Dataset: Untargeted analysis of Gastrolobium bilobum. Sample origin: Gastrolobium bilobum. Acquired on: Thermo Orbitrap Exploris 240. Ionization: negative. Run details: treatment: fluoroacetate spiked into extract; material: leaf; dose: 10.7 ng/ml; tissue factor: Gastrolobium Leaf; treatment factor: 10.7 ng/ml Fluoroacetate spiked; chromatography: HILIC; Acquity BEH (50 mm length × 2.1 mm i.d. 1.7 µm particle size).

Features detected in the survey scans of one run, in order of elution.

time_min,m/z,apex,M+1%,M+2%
1.37,68.9958,1.2e5,-,-
1.37,248.0800,2.8e5,34,-
1.37,553.2866,6.6e4,-,-
1.37,570.2767,5.2e4,-,-
1.37,132.8646,4.8e4,-,-
1.37,334.8636,4.8e4,-,-
1.37,213.8831,4.7e4,-,-
1.37,191.8551,4.5e5,-,-
1.37,497.1672,8.5e4,-,-
1.37,215.8805,5.0e4,-,-
1.37,166.9937,4.6e4,-,-
1.37,185.8657,2.2e5,-,-
1.37,190.0357,5.8e4,-,-
1.37,180.8129,5.3e4,-,-
1.37,378.8101,4.7e4,-,-
1.38,358.1358,5.5e4,-,-
1.38,341.1456,5.3e4,-,-
1.38,267.0723,5.1e4,-,-
1.38,227.0566,5.9e5,-,-
1.38,199.8868,1.7e5,-,-
1.38,184.8898,5.0e4,-,-
1.38,186.9337,8.8e4,-,-
1.38,300.9265,7.5e4,-,-
1.38,379.0997,5.5e4,-,-
1.38,227.9369,5.4e4,-,-
1.38,197.0068,5.0e4,-,-
1.38,278.0518,4.9e4,-,-
1.38,170.8708,4.2e5,-,-
1.38,261.0252,3.1e5,15,-
1.38,249.9292,2.3e5,-,-
1.38,141.8681,1.7e5,-,-
1.38,463.0884,1.2e5,-,-
1.38,225.0436,8.7e4,-,-
1.38,178.9204,6.1e4,-,-
1.38,174.8649,5.6e4,-,-
1.38,251.9297,5.3e4,-,-
1.38,195.8945,5.0e4,-,-
1.39,239.9004,4.3e5,-,-
1.39,232.9390,3.5e5,-,-
1.39,492.1723,2.6e5,22,-
